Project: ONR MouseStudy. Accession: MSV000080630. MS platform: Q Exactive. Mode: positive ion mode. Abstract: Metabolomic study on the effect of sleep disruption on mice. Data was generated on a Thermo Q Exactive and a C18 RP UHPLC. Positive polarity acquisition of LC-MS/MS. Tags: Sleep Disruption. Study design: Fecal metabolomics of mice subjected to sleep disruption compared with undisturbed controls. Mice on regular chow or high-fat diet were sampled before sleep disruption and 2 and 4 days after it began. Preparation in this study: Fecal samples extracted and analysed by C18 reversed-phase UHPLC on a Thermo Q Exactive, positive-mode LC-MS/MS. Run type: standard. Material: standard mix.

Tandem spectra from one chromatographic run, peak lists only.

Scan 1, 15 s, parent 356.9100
m/z	Height
90.9766	1.000
220.9346	0.664
288.9214	0.232

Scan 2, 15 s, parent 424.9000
m/z	Height
90.9767	1.000
220.9346	0.677
288.9214	0.364

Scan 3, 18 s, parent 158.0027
m/z	Height
55.9349	0.064
78.9972	0.082
79.0214	0.130
84.9598	0.075
90.9767	0.049
97.0076	0.332
106.9919	0.443
111.9684	0.047
125.0025	1.000
128.9507	0.082
146.9612	0.054

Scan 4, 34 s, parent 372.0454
m/z	Height
232.0733	0.283
233.0766	0.051
260.0680	1.000
261.0712	0.178

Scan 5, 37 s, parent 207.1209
m/z	Height
84.9598	0.146
143.9965	0.114
149.0599	0.277
174.9851	0.064
178.0863	1.000
179.0896	0.161
184.9692	0.390
207.1212	0.702

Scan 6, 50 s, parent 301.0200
m/z	Height
185.0820	0.089
186.0902	0.291
204.0332	0.084
221.0590	1.000
222.0625	0.133

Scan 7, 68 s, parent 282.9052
m/z	Height
50.0108	0.058
84.9599	0.086
210.0552	0.113
231.8999	0.101
238.0871	1.000
239.0904	0.135
250.9386	0.119
260.9326	0.101

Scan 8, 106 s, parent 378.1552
m/z	Height
188.1073	0.235
189.1144	0.092
228.1022	1.000
229.1056	0.191
260.0915	0.045
288.1221	0.131
302.1396	0.103
378.1553	0.111

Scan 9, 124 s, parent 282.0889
m/z	Height
92.0495	0.165
108.0444	0.280
109.0478	0.051
122.0712	0.046
124.0870	0.577
125.0907	0.092
157.0151	0.041
158.0069	0.427
159.0105	0.043
204.0438	0.056
205.0469	0.116
206.0391	1.000
207.0427	0.098
213.1136	0.077
282.0897	0.168

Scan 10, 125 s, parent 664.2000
m/z	Height
191.0313	0.048
207.0265	0.178
210.0891	1.000
211.0927	0.097
228.0997	0.751
229.1033	0.082
301.0719	0.047
324.1205	0.101
342.1317	0.213
343.1342	0.042
368.1096	0.153
386.1214	0.771
387.1232	0.123

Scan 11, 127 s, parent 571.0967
m/z	Height
293.0132	0.180
301.0724	1.000
302.0750	0.132

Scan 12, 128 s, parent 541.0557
m/z	Height
92.0495	0.080
108.0444	0.162
156.0114	1.000
157.0150	0.058
271.0316	0.582
272.0341	0.068
